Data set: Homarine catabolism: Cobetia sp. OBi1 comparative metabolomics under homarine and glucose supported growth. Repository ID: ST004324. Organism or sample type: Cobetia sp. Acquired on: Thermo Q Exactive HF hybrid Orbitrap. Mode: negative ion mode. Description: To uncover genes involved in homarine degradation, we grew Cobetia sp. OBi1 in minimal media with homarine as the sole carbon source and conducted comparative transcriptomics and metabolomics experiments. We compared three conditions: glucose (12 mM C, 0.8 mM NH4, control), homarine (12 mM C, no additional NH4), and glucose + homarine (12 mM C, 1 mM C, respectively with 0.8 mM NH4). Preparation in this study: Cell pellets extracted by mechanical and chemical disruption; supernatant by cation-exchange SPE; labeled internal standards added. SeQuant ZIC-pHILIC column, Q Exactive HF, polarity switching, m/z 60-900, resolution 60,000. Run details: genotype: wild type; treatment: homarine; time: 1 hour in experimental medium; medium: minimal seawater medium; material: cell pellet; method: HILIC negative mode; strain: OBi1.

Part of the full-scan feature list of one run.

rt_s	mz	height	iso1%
210	210.078	4.5e4	-
210	201.078	4.2e4	-
210	183.067	4.1e4	-
210	93.020	4.1e4	-
210	92.032	3.0e4	-
210	191.093	2.8e4	-
211	110.975	1.9e5	-
211	107.024	9.0e4	-
211	108.056	8.8e4	-
211	69.008	8.2e4	-
211	149.046	7.9e4	-
211	61.010	3.7e4	-
211	265.148	3.1e4	-
212	61.027	5.1e4	-
212	61.004	4.9e4	-
212	156.996	3.7e4	-
212	111.007	3.3e4	-
213	159.048	1.3e5	-
213	168.066	5.7e4	-
213	227.101	5.4e4	-
213	143.034	5.0e4	-
214	112.039	2.6e5	-
215	61.017	1.2e5	-
215	114.055	1.0e5	-
216	134.046	1.1e5	-
216	110.043	4.4e4	-
216	122.967	3.2e4	-
216	160.948	3.0e4	-
217	76.987	6.5e4	-
217	94.996	4.2e4	-
218	212.132	5.0e4	-
218	84.950	3.6e4	-
218	116.034	2.8e4	-
219	82.953	6.7e4	-
219	332.011	5.1e4	-
219	227.105	4.1e4	-
219	210.931	3.0e4	-
221	214.080	1.8e5	-
221	86.060	8.9e4	-
221	242.052	5.0e4	-
221	212.015	4.7e4	-
222	61.027	5.3e4	-
222	212.018	5.2e4	-
222	198.954	4.0e4	-
222	179.034	3.0e4	-
223	194.076	6.9e4	-
224	120.056	2.8e5	-
224	105.045	2.5e5	-
224	130.040	2.1e5	-
224	121.051	1.9e5	-
224	171.067	1.9e5	-
224	118.040	1.8e5	-
224	148.051	1.8e5	-
224	133.051	1.7e5	-
224	131.035	1.7e5	-
224	157.051	1.6e5	-
224	150.066	1.6e5	-
224	159.067	1.6e5	-
224	147.067	1.5e5	-
224	186.078	1.4e5	-
224	162.067	9.8e4	-
224	175.062	9.4e4	-
224	116.024	9.3e4	-
224	177.077	8.7e4	-
224	198.078	8.2e4	-
224	134.071	7.2e4	-
224	129.055	5.7e4	-
225	110.035	1.7e5	-
225	134.035	1.5e5	-
225	163.062	1.5e5	-
225	96.056	1.1e5	-
225	76.987	1.1e5	-
225	122.035	1.1e5	-
225	138.066	1.0e5	-
225	66.008	8.4e4	-
225	190.073	3.6e4	-
225	85.040	3.4e4	-
227	106.980	3.9e4	-
228	140.009	6.5e4	-
229	115.039	1.5e5	-
229	276.932	3.8e4	-
230	274.093	8.6e4	-
230	211.277	4.3e4	-
230	94.962	4.2e4	-
230	414.876	3.6e4	-
230	237.950	3.0e4	-
231	258.921	5.5e4	-
232	113.031	3.6e4	-
232	474.286	3.0e4	-
232	176.928	2.8e4	-
233	111.019	2.0e5	-
233	61.004	3.8e4	-
235	189.033	2.8e5	-
235	103.998	3.5e4	-
235	131.070	3.2e4	-
236	125.899	5.0e4	-
237	155.045	6.7e4	-
237	185.154	3.3e4	-
239	140.993	9.9e4	-
239	227.098	3.6e4	-
241	122.035	2.1e5	-
241	97.040	2.0e5	-
241	200.094	6.4e4	-
241	161.046	6.2e4	-
241	79.029	6.0e4	-
241	98.035	5.6e4	-
241	204.089	5.2e4	-
241	165.077	5.1e4	-
241	133.040	4.8e4	-
241	80.024	4.5e4	-
241	122.071	4.3e4	-
241	119.035	3.9e4	-
241	93.020	3.8e4	-
241	84.044	3.5e4	-
241	137.046	2.9e4	-
242	111.055	2.9e5	-
242	163.062	2.9e5	-
242	123.055	2.9e5	-
242	95.024	2.9e5	-
242	99.019	2.8e5	-
242	130.040	2.8e5	-
242	81.045	2.6e5	-
242	148.051	2.5e5	-
242	66.008	2.5e5	-
242	147.067	2.5e5	-
242	131.035	2.3e5	-
242	118.040	2.3e5	-
242	150.066	2.3e5	-
242	124.051	2.2e5	-
242	171.067	2.2e5	-
242	69.008	2.1e5	-
242	159.067	2.1e5	-
242	157.051	2.0e5	-
242	134.035	2.0e5	-
242	186.078	1.9e5	-
242	138.066	1.7e5	-
242	108.019	1.7e5	-
242	107.024	1.6e5	-
242	172.061	1.5e5	-
242	149.046	1.5e5	-
242	173.083	1.5e5	-
242	96.056	1.5e5	-
242	175.062	1.5e5	-
242	177.077	1.5e5	-
242	90.009	1.5e5	-
242	134.071	1.4e5	-
242	65.997	1.4e5	-
242	108.056	1.4e5	-
242	76.003	1.4e5	-
242	93.008	1.3e5	-
242	162.066	1.2e5	-
242	144.056	1.2e5	-
242	104.024	1.2e5	-
242	123.066	1.1e5	-
242	67.029	1.1e5	-
242	116.024	1.1e5	-
242	121.040	1.1e5	-
242	84.019	1.1e5	-
242	74.024	1.0e5	-
242	198.078	1.0e5	-
242	125.035	1.0e5	-
242	189.077	9.9e4	-
242	161.082	9.9e4	-
242	135.067	9.8e4	-
242	146.071	9.7e4	-
242	162.078	9.3e4	-
242	160.062	9.1e4	-
242	190.073	7.5e4	-
242	202.073	7.4e4	-
242	89.013	7.4e4	-
242	184.062	7.4e4	-
242	174.078	7.2e4	-
242	94.029	7.0e4	-
242	137.035	7.0e4	-
242	94.003	7.0e4	-
242	185.083	6.7e4	-
242	187.062	6.5e4	-
242	191.093	6.4e4	-
242	160.051	6.2e4	-
242	188.093	6.1e4	-
242	216.089	5.9e4	-
242	146.035	5.7e4	-
242	151.062	5.7e4	-
242	119.060	5.7e4	-
242	173.046	5.6e4	-
242	152.046	5.5e4	-
242	119.024	5.4e4	-
242	135.055	5.3e4	-
242	94.040	5.1e4	-
242	147.030	4.9e4	-
242	225.089	4.8e4	-
242	138.030	4.6e4	-
242	164.082	3.9e4	-
242	140.046	3.7e4	-
242	156.056	3.6e4	-
242	171.102	3.1e4	-
242	93.045	3.0e4	-
247	91.039	3.6e4	-
248	142.050	4.1e4	-
250	378.848	1.9e5	-
250	306.968	7.6e4	-
250	98.966	3.7e4	-
250	94.997	3.5e4	-
251	302.867	5.2e4	-
251	140.035	3.3e4	-
252	120.056	2.8e5	-
252	68.013	2.7e5	-
252	145.051	2.6e5	-
252	136.051	2.5e5	-
252	110.035	1.8e5	-
252	133.051	1.8e5	-
252	105.045	1.8e5	-
252	121.051	1.7e5	-
252	148.051	1.5e5	-
252	163.062	1.5e5	-
252	150.066	1.4e5	-
252	93.008	1.3e5	-
252	118.040	1.3e5	-
252	107.024	1.2e5	-
252	138.066	1.2e5	-
252	108.056	9.3e4	-
252	173.082	7.3e4	-
252	162.066	6.0e4	-
252	301.870	5.3e4	-
252	185.082	3.6e4	-
254	217.836	2.0e5	-
254	398.987	6.7e4	-
255	157.011	7.6e4	-
256	368.933	1.0e5	-
256	499.838	7.1e4	-
259	126.770	1.6e5	-
259	61.036	1.4e5	-
259	364.902	1.1e5	-
260	249.977	2.8e5	-
260	61.115	2.6e5	-
260	648.221	2.3e5	-
260	126.828	2.1e5	-
260	645.815	1.4e5	-
260	61.027	1.3e5	-
260	127.009	1.2e5	-
260	438.649	1.2e5	-
260	190.909	1.1e5	-
261	261.096	2.6e5	-
261	438.807	2.0e5	-
262	235.121	1.5e5	-
262	336.327	1.4e5	-
262	227.201	1.2e5	-
262	93.019	1.1e5	-
263	227.093	2.0e5	-
263	102.055	2.0e5	-
263	121.029	1.3e5	-
263	440.645	1.1e5	-
264	448.650	2.8e5	-
264	141.001	2.5e5	-
264	61.998	2.4e5	-
264	142.899	1.7e5	-
264	221.154	1.3e5	-
265	670.811	1.6e5	-
265	253.809	1.3e5	-
267	658.811	1.7e5	-
268	154.086	1.6e5	-
268	127.010	1.2e5	-
269	126.979	2.1e5	-
269	189.908	1.5e5	-
269	101.023	1.4e5	-
269	61.027	1.4e5	-
270	214.079	2.7e5	-
270	249.970	1.2e5	-
270	80.011	1.0e5	-
270	63.991	9.7e4	-
270	227.830	7.5e4	-
271	123.027	2.5e5	-
271	298.807	1.7e5	-
271	211.882	9.9e4	-
271	297.153	6.5e4	-
272	350.072	6.5e4	-
273	178.081	2.4e5	-
273	336.327	1.2e5	-
273	317.080	1.1e5	-
273	300.979	8.6e4	-
273	228.070	7.6e4	-
274	126.535	2.8e5	-
274	288.072	1.3e5	-
274	315.870	1.0e5	-
274	339.200	9.4e4	-
276	129.091	1.1e5	-
276	93.020	7.0e4	-
277	138.034	1.8e5	-
277	312.095	1.6e5	-
277	126.979	1.3e5	-
277	148.112	7.5e4	-
277	283.638	7.5e4	-
277	389.872	6.2e4	-
278	61.115	2.6e5	-
278	135.043	2.0e5	-
278	261.960	1.4e5	-
278	533.186	5.9e4	-
278	293.057	5.4e4	-
279	61.027	9.2e4	-
279	100.039	8.4e4	-
279	538.172	7.8e4	-
280	135.097	1.7e5	-
280	212.132	6.5e4	-
280	99.007	3.7e4	-
281	140.035	2.7e5	-
281	395.005	1.1e5	-
282	96.056	1.2e5	-
283	95.024	2.9e5	-
283	122.035	2.8e5	-
283	121.051	2.8e5	-
283	81.045	2.7e5	-
283	118.040	2.7e5	-
283	148.051	2.6e5	-
283	147.067	2.6e5	-
283	110.035	2.5e5	-
283	131.035	2.2e5	-
283	171.067	2.2e5	-
283	159.067	2.2e5	-
283	150.066	2.1e5	-
283	124.050	2.1e5	-
283	186.078	2.0e5	-
283	157.051	1.9e5	-
283	138.066	1.8e5	-
283	108.056	1.5e5	-
283	93.008	1.5e5	-
283	177.077	1.3e5	-
283	134.071	1.3e5	-
283	175.062	1.3e5	-
283	172.061	1.2e5	-
283	121.040	1.1e5	-
283	189.078	1.1e5	-
283	125.035	1.0e5	-
283	173.082	1.0e5	-
283	146.071	9.8e4	-
283	74.024	8.6e4	-
283	119.060	8.0e4	-
283	126.535	6.3e4	-
284	445.642	2.2e5	-
285	378.848	1.1e5	-
286	399.991	3.5e4	-
286	74.990	3.4e4	-
286	103.998	3.5e4	-
287	149.076	9.2e4	-
287	109.941	3.0e4	-
288	131.035	1.2e5	-
289	334.071	6.0e4	-
289	61.027	5.6e4	-
290	329.085	1.2e5	-
291	93.000	2.7e5	-
291	110.024	3.1e4	-
292	218.103	2.8e5	-
292	158.016	3.2e4	-
293	220.998	3.1e4	-
294	107.043	2.1e5	-
294	61.998	1.1e5	-
294	131.035	1.0e5	-
294	177.078	8.8e4	-
294	175.062	7.4e4	-
294	135.067	4.9e4	-
294	162.078	3.8e4	-
294	123.901	3.5e4	-
294	61.005	3.4e4	-
294	142.050	2.8e4	-
295	242.052	3.3e4	-
297	255.099	5.1e4	-
298	310.902	9.7e4	-
298	179.056	4.3e4	-
298	145.013	3.1e4	-
299	164.071	2.2e5	-
299	117.055	3.7e4	-
300	194.905	1.5e5	-
300	174.954	9.2e4	-
300	212.017	5.4e4	-
300	336.898	4.7e4	-
300	68.024	4.2e4	-
300	170.996	3.8e4	-
300	334.027	3.7e4	-
300	159.011	3.1e4	-
300	146.096	3.1e4	-
301	194.939	1.3e5	-
301	131.035	5.8e4	-
301	208.934	3.9e4	-
301	332.884	3.0e4	-
301	101.034	2.9e4	-
302	61.017	1.5e5	-
302	292.891	6.3e4	-
302	227.083	4.3e4	-
302	366.035	2.9e4	-
303	232.924	1.5e5	-
303	235.953	1.3e5	-
303	313.931	4.6e4	-
303	228.089	3.4e4	-
304	141.000	1.6e5	-
304	173.957	1.4e5	-
305	158.046	5.7e4	-
305	116.034	2.9e4	-
307	105.045	2.8e5	-
307	133.051	2.6e5	-
307	171.067	2.4e5	-
307	118.040	2.2e5	-
